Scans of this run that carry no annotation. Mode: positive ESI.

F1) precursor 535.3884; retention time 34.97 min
95.074 2
107.070 1
123.059 1
147.115 1
251.157 1
263.114 2
277.133 2
279.141 2
289.127 1
293.165 2
294.208 1
305.185 1
307.191 1
323.255 1
329.176 1
333.195 2
350.322 1
368.241 1
378.320 1
401.250 1
445.315 2
446.320 2
489.411 3
489.806 2
490.424 3
499.357 3
500.359 2
516.388 1
517.411 2
518.497 1
520.447 1
532.475 4
532.822 2
533.045 1
533.477 6
535.387 100

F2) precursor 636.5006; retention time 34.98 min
260.111 2
285.228 2
311.295 3
314.340 3
327.182 2
331.240 3
333.204 3
340.143 3
341.332 3
357.323 3
358.342 4
379.277 3
391.199 2
397.236 3
403.314 2
411.240 2
421.345 3
426.269 3
441.318 4
453.407 3
519.398 2
534.332 2
558.473 2
591.348 2
595.511 3
598.398 2
604.097 2
618.423 4
619.415 5
621.507 2
633.467 88
633.659 5
633.907 4
634.464 100
634.634 11
634.980 3

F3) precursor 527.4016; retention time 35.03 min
123.124 16
133.089 36
146.114 18
272.957 16
276.245 24
283.183 14
292.086 21
297.304 19
309.274 25
327.200 100
328.208 13
331.304 17
346.112 13
347.247 14
350.345 18
353.207 29
371.229 33
377.224 36
385.382 19
392.353 21
403.393 24
435.735 21
442.474 22
456.293 17
474.307 19
481.325 16
484.502 16
487.395 14
503.343 23
509.436 51
512.387 16
523.540 15
524.533 55
525.295 24
525.414 42

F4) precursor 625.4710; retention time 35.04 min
91.048 2
107.088 1
121.065 3
291.226 3
295.193 1
312.327 2
335.250 2
359.206 42
360.206 3
379.263 1
418.357 1
441.319 2
485.052 1
485.344 100
486.198 1
486.353 9
499.359 1
592.487 2
611.487 16
612.471 2
622.635 2
623.459 1
625.469 18

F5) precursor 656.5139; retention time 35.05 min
95.091 32
97.091 32
111.116 32
121.081 52
267.173 38
276.084 44
283.171 32
310.204 38
311.288 46
331.250 35
358.995 32
359.202 43
384.256 34
405.382 29
419.297 35
459.271 100
460.271 36
480.331 39
481.233 32
485.328 69
486.334 35
487.371 32
508.544 32
513.326 38
539.354 35
539.471 38
557.575 36
599.491 39
613.474 35
621.483 50
622.471 62
636.489 30
639.481 56
640.503 43
654.357 46
654.576 74

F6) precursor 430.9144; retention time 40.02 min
131.112 8
150.039 7
158.961 100
277.732 7
281.227 7
282.054 6
294.941 28
295.946 5
296.128 9
297.029 4
301.126 27
301.285 8
301.371 3
302.149 6
309.271 7
311.287 18
315.152 57
316.144 18
317.143 8
329.142 4
330.158 6
336.908 5
345.067 5
356.057 3
362.937 6
371.288 7
399.135 9
409.205 5
414.680 4
415.161 10
421.279 8
425.301 5
428.224 7
428.319 7
429.301 10

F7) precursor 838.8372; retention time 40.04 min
158.958 6
294.991 2
295.949 4
393.275 3
399.191 2
414.269 5
427.254 3
428.825 2
430.478 2
430.912 100
431.237 3
431.492 5
431.741 2
431.920 36
432.930 18
433.352 4
434.504 2
439.176 4
445.288 4
449.383 4
454.311 4
458.205 3
471.934 24
481.860 4
500.195 4
531.074 4
551.209 7
566.883 10
569.411 2
570.417 3
588.038 3
592.802 3
665.110 3
685.411 6
715.420 5
801.133 3

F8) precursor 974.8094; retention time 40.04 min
158.967 5
300.109 4
311.286 3
315.148 3
399.141 4
400.199 3
430.721 2
430.918 100
431.247 1
431.421 3
431.918 36
432.263 2
432.407 1
432.911 6
433.064 3
436.914 2
471.923 8
476.883 1
497.404 3
566.948 3
585.643 3
685.729 3
686.436 2
698.561 2
700.859 4
702.895 10
704.800 2
705.783 3
761.734 2
767.328 4
801.446 2
823.640 2
838.789 4
842.412 3
864.845 3
949.035 3

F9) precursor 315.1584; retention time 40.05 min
52.078 7
108.057 16
121.055 13
138.928 7
183.105 4
296.054 16
296.243 13
313.278 13
315.155 100

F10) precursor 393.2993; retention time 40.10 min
120.016 7
121.028 8
122.116 2
123.098 8
148.882 2
149.025 5
150.027 7
193.975 2
251.067 5
259.096 3
260.141 6
292.106 6
302.107 4
307.778 2
309.124 6
309.853 2
332.210 1
333.257 5
339.101 6
347.957 5
355.091 5
360.054 5
361.281 5
364.109 1
391.133 2
393.294 100

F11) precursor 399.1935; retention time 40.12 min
95.071 3
98.085 5
105.070 6
264.041 3
265.076 3
275.006 2
281.163 5
284.943 2
286.283 3
296.285 5
301.046 3
311.995 3
332.921 3
337.208 5
337.306 4
339.299 6
341.221 4
353.246 3
355.220 5
358.965 7
365.309 2
365.974 7
382.297 5
386.686 2
392.704 2
396.286 2
396.919 2
397.312 7
399.192 100

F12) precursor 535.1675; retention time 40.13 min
116.966 3
275.047 4
283.237 3
284.891 3
293.233 4
301.137 3
313.955 4
314.105 3
324.961 4
328.136 4
334.910 4
335.194 4
344.669 4
366.146 3
368.185 3
372.876 4
375.951 3
392.925 3
393.288 9
397.885 3
399.190 100
400.200 10
401.189 11
401.297 4
426.130 3
429.156 3
440.217 13
441.234 5
447.157 4
459.310 3
472.204 3
482.138 4
487.177 4
493.399 5
495.176 4
533.447 5

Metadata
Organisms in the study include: Salinispora, Pseudomonas stutzeri, Pseudomonas plecoglossicida, Bacillus velezensis
MS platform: micrOTOF-Q II
Preparation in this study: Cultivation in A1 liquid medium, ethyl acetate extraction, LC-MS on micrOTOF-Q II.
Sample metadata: material: culture extract; medium: A1 liquid medium; extract: ethyl acetate
Dataset: Dataset Creation from GNPS Molcular Networking - LOTE03
Tags: Marine, Bacteria
MassIVE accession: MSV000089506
